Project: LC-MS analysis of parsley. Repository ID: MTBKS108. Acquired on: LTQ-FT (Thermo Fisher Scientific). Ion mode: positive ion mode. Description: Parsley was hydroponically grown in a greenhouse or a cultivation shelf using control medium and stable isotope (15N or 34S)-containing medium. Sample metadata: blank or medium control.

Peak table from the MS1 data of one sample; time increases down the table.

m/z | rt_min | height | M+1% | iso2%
563.4883 | 5.15 | 1.4e4 | 23 | -
621.5299 | 5.15 | 7.8e3 | 27 | -
619.5508 | 5.15 | 4.3e3 | - | -
429.3728 | 5.20 | 6.2e3 | 22 | -
679.5718 | 5.20 | 3.6e3 | 44 | -
389.3626 | 5.20 | 3.5e3 | 28 | -
324.2071 | 5.25 | 1.7e4 | - | -
391.2842 | 5.53 | 1.0e4 | - | -
249.2061 | 5.53 | 3.9e3 | - | -
227.9829 | 5.59 | 4.4e3 | - | -
199.9880 | 5.80 | 5.0e3 | - | -
436.3421 | 6.99 | 1.2e4 | - | -
413.2662 | 10.59 | 7.6e3 | 26 | -
232.9803 | 13.73 | 7.1e3 | - | -
303.8837 | 13.78 | 4.5e3 | - | -
214.0037 | 13.83 | 7.8e3 | - | -
324.2070 | 13.89 | 1.7e4 | - | -
249.2061 | 14.43 | 3.5e3 | 17 | -
232.9802 | 17.39 | 4.3e3 | - | -
232.9802 | 17.55 | 3.7e3 | - | -
325.2104 | 17.98 | 3.4e3 | - | -
297.0825 | 20.15 | 5.0e3 | 11 | 11
232.9802 | 20.53 | 4.6e3 | - | -
232.9801 | 20.85 | 4.4e3 | - | -
232.9802 | 21.98 | 4.6e3 | - | -
232.9801 | 22.47 | 4.5e3 | - | -
232.9802 | 22.85 | 5.6e3 | - | -
232.9802 | 23.76 | 6.2e3 | - | -
232.9802 | 24.25 | 5.7e3 | 7 | -
232.9802 | 24.73 | 6.7e3 | - | -
232.9802 | 25.27 | 6.6e3 | - | -
274.0067 | 26.02 | 3.7e3 | - | -
232.9802 | 26.13 | 6.1e3 | 5 | -
232.9802 | 27.81 | 4.0e3 | - | -
232.9802 | 28.19 | 4.0e3 | - | -
249.2062 | 34.88 | 3.9e3 | - | -
371.2277 | 37.26 | 3.6e3 | 17 | -
432.2805 | 38.55 | 5.8e3 | 12 | -
415.2539 | 38.55 | 4.8e3 | 17 | -
476.3065 | 39.68 | 7.8e3 | 18 | -
459.2801 | 39.68 | 4.1e3 | 16 | -
520.3332 | 40.72 | 1.1e4 | 18 | -
503.3066 | 40.72 | 4.0e3 | 21 | -
564.3591 | 41.64 | 1.3e4 | 18 | -
547.3333 | 41.64 | 3.5e3 | 20 | -
608.3856 | 42.45 | 1.1e4 | 29 | 4
652.4116 | 43.20 | 7.7e3 | 25 | -
696.4382 | 43.85 | 3.9e3 | 28 | -
249.2062 | 45.74 | 4.4e3 | - | -
651.1562 | 47.75 | 4.2e3 | 22 | -
391.2844 | 49.96 | 1.5e4 | - | -
302.0201 | 49.96 | 6.3e3 | 9 | -
386.0154 | 49.96 | 4.6e3 | 19 | 13
324.2071 | 50.07 | 1.7e4 | - | -
324.2071 | 51.04 | 1.7e4 | 19 | -
249.2062 | 52.33 | 4.5e3 | - | -
249.2062 | 52.60 | 4.3e3 | 17 | -
207.1592 | 52.87 | 7.5e3 | 12 | -
324.2071 | 53.41 | 1.7e4 | - | -
324.2071 | 55.15 | 1.6e4 | - | -
324.2071 | 55.75 | 1.6e4 | - | -
264.2323 | 56.29 | 1.4e4 | 13 | -
219.1745 | 56.29 | 4.8e3 | 14 | -
336.2536 | 59.42 | 6.0e3 | 21 | -
445.3177 | 60.77 | 3.6e3 | 24 | -
324.2073 | 61.41 | 1.7e4 | - | -
244.1909 | 62.02 | 8.8e3 | - | -
244.1910 | 62.18 | 1.4e4 | 10 | -
226.1804 | 62.18 | 6.8e3 | 12 | -
341.2511 | 67.78 | 1.1e4 | - | -
341.2511 | 68.21 | 1.1e4 | - | -
324.2074 | 69.45 | 1.6e4 | - | -
355.2305 | 69.45 | 3.5e3 | - | -
228.1961 | 69.77 | 1.5e4 | - | -
471.2469 | 70.03 | 2.8e4 | 13 | -
228.1960 | 70.03 | 2.6e4 | 8 | -
376.0394 | 70.03 | 9.0e3 | 9 | 6
223.0640 | 70.03 | 5.0e3 | - | -
327.2718 | 70.30 | 1.3e4 | - | -
327.2719 | 70.62 | 1.3e4 | - | -
324.2074 | 70.67 | 1.5e4 | - | -
324.2075 | 71.05 | 1.6e4 | - | -
341.2511 | 71.31 | 1.6e4 | 11 | 3
249.2064 | 71.37 | 1.1e4 | - | -
359.2618 | 71.47 | 4.2e3 | - | -
343.2668 | 71.58 | 1.2e4 | - | -
324.2075 | 71.63 | 1.5e4 | - | -
249.2064 | 71.79 | 1.1e4 | - | -
389.1870 | 71.89 | 5.5e3 | - | -
425.1371 | 72.09 | 2.8e4 | - | -
487.1066 | 72.09 | 4.8e3 | 29 | -
418.2232 | 72.18 | 8.7e4 | 22 | 1
432.2389 | 72.18 | 6.1e4 | 22 | -
795.3374 | 72.18 | 3.7e4 | 30 | 7
404.1991 | 72.18 | 8.8e3 | 29 | -
387.1802 | 72.22 | 7.3e5 | 24 | 2
404.2068 | 72.22 | 4.1e5 | 23 | 1
790.3810 | 72.22 | 3.5e5 | 48 | 13
409.1630 | 72.22 | 4.7e4 | 18 | 1
811.3116 | 72.22 | 2.6e4 | 33 | 7
